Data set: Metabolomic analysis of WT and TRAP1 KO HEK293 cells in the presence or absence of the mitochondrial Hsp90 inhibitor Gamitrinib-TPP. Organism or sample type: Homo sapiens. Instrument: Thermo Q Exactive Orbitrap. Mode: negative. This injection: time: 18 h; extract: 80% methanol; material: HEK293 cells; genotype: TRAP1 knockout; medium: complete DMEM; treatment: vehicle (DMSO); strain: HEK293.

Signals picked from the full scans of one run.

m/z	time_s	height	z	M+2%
314.871	887	6.5e4	-	-
300.951	887	4.6e4	-	-
580.936	887	4.0e4	-	-
236.893	887	3.3e4	-	-
152.047	887	3.1e4	-	-
196.886	887	2.9e4	-	-
134.025	887	2.6e4	-	-
240.977	888	2.1e5	-	-
564.955	888	1.2e5	-	-
332.881	888	1.2e5	-	-
773.212	888	6.0e4	-	-
257.176	888	5.3e4	-	-
520.917	888	3.5e4	-	-
256.901	888	2.8e4	-	-
255.904	888	2.4e4	-	-
602.924	889	1.4e5	-	-
253.915	889	1.0e5	-	-
408.869	889	4.1e4	-	-
352.959	889	3.0e4	-	-
271.925	891	2.1e5	-	-
330.892	891	2.0e5	1	-
426.880	891	9.5e4	-	-
624.908	891	7.2e4	-	-
282.474	891	6.3e4	-	-
542.929	891	5.8e4	-	-
604.074	891	4.9e4	-	-
140.967	891	3.8e4	-	-
560.941	891	3.2e4	-	-
273.002	891	3.2e4	-	-
336.016	891	3.0e4	-	-
542.899	891	2.3e4	-	-
272.922	892	2.3e5	-	-
282.972	892	3.3e4	-	-
291.990	892	2.9e4	-	-
586.937	892	2.5e4	-	-
275.018	893	1.5e5	-	-
526.926	893	1.3e5	-	-
136.965	893	3.8e4	-	-
205.072	893	2.6e4	-	-
354.062	895	6.1e4	-	-
646.891	895	4.9e4	-	-
332.890	895	4.4e4	-	-
110.940	895	3.3e4	-	-
200.987	896	2.5e5	-	-
254.992	896	2.3e5	-	-
137.941	896	2.0e5	-	-
236.903	896	7.7e4	-	-
262.963	896	5.7e4	-	-
338.888	896	4.2e4	-	-
255.913	896	4.0e4	-	-
280.910	896	3.1e4	-	-
292.924	896	3.0e4	-	-
96.966	896	2.8e4	-	-
96.973	896	2.8e4	-	-
139.938	896	2.8e4	-	-
358.887	896	2.7e4	-	-
129.970	896	2.6e4	-	-
203.056	896	2.5e4	-	-
175.947	897	2.0e5	-	-
246.062	897	7.9e4	-	-
278.921	897	6.8e4	-	-
374.847	897	6.4e4	-	-
260.910	897	4.3e4	-	-
366.937	897	2.9e4	-	-
314.881	898	2.7e5	-	-
176.944	898	1.4e5	-	-
269.942	898	8.2e4	-	-
356.899	898	6.6e4	-	-
176.951	898	6.5e4	-	-
437.142	898	5.8e4	-	-
190.018	898	4.1e4	-	-
162.956	898	3.9e4	-	-
409.879	898	3.5e4	-	-
486.857	898	3.1e4	-	-
296.870	898	3.0e4	-	-
288.960	898	2.8e4	-	-
99.028	898	2.4e4	-	-
315.880	900	3.5e4	-	-
256.910	900	2.8e4	-	-
392.857	900	2.6e4	-	-
427.890	900	2.5e4	-	-
312.823	900	2.3e4	-	-
504.868	900	2.3e4	-	-
579.957	901	2.4e4	-	-
402.011	902	2.6e5	1	-
191.010	902	2.1e5	-	-
363.035	902	5.4e4	-	-
240.485	902	5.1e4	-	-
645.906	902	2.6e4	-	-
281.481	904	1.9e5	2	-
290.968	904	1.8e5	-	-
300.458	904	3.1e4	-	-
350.909	904	2.9e4	-	-
503.960	905	1.7e5	-	-
525.942	905	5.6e4	-	-
601.941	905	5.6e4	-	-
251.470	905	3.7e4	-	-
623.924	905	3.6e4	-	-
182.046	905	2.6e4	-	-
111.031	905	2.5e4	-	-
563.971	906	3.3e4	-	-
191.029	908	2.7e5	-	-
232.903	908	4.1e4	-	-
528.926	908	3.6e4	-	-
159.030	908	2.9e4	-	-
273.011	909	3.9e4	-	-
451.949	909	3.4e4	-	-
134.944	909	2.6e4	-	-
293.998	910	2.0e5	1	22
373.972	910	1.1e5	-	-
310.979	910	6.2e4	-	-
396.854	910	4.2e4	-	-
155.009	910	3.5e4	-	-
456.846	910	3.1e4	-	-
165.041	910	2.5e4	-	-
78.959	912	2.9e5	-	-
213.002	912	7.0e4	-	-
339.992	912	5.5e4	-	-
332.961	912	3.2e4	-	-
273.023	912	2.4e4	-	-
191.038	913	5.0e4	-	-
82.030	913	2.8e4	-	-
160.062	913	2.6e4	-	-
191.027	914	2.3e5	-	-
409.111	914	2.2e5	1	-
191.032	914	1.1e5	-	-
360.971	914	9.9e4	-	-
449.952	914	4.4e4	-	-
316.888	914	4.3e4	-	-
140.047	914	2.5e4	-	-
371.975	916	2.3e5	-	-
450.949	916	1.7e5	-	-
85.030	916	1.3e5	-	-
191.088	916	7.7e4	-	-
374.967	916	6.5e4	-	-
191.034	916	6.1e4	-	-
155.035	916	3.0e4	-	-
170.082	916	2.6e4	-	-
96.966	916	2.5e4	-	-
156.013	916	2.5e4	-	-
125.044	916	2.4e4	-	-
189.041	917	5.5e4	-	-
99.028	917	2.6e4	-	-
139.999	917	2.5e4	-	-
358.055	918	3.2e4	-	-
136.015	918	3.1e4	-	-
78.959	919	2.9e5	-	-
190.015	919	3.5e4	-	-
372.884	919	2.9e4	-	-
124.052	919	2.5e4	-	-
131.083	921	2.4e5	-	-
262.057	921	5.8e4	-	-
191.004	921	3.5e4	-	-
276.950	921	3.3e4	-	-
174.939	921	3.2e4	-	-
458.948	921	2.9e4	-	-
162.031	921	2.5e4	-	-
260.892	921	2.3e4	-	-
304.061	922	5.7e4	-	-
191.092	922	5.4e4	-	-
358.870	922	3.6e4	-	-
480.930	922	3.0e4	-	-
199.947	922	2.4e4	-	-
402.917	922	2.4e4	-	-
336.888	923	1.0e5	-	-
295.997	923	3.0e4	-	-
305.047	925	6.7e4	-	-
342.979	925	3.2e4	-	-
352.862	925	2.6e4	-	-
188.057	925	2.3e4	-	-
502.930	926	5.4e4	-	-
145.026	926	3.3e4	-	-
256.950	927	6.9e4	-	-
274.907	927	3.6e4	-	-
391.868	927	3.5e4	-	-
182.046	927	2.7e4	-	-
214.969	927	2.7e4	-	-
136.008	927	2.7e4	-	-
200.057	927	2.4e4	-	-
175.025	929	7.0e4	-	-
179.976	929	2.6e4	-	-
78.959	930	2.5e5	-	-
191.012	930	1.1e5	-	-
334.928	930	4.0e4	-	-
100.986	933	3.7e4	-	-
141.023	933	3.6e4	-	-
140.977	933	2.7e4	-	-
320.914	934	5.4e4	-	-
369.000	934	4.7e4	-	-
444.070	934	2.4e4	-	-
169.098	935	7.9e4	-	-
154.966	937	1.8e5	-	-
286.068	937	1.1e5	-	-
402.056	937	5.5e4	-	-
480.829	937	2.8e4	-	-
76.970	938	3.2e4	-	-
152.047	938	2.8e4	-	-
200.912	938	2.6e4	-	-
260.976	939	2.6e5	-	-
380.935	939	5.8e4	-	-
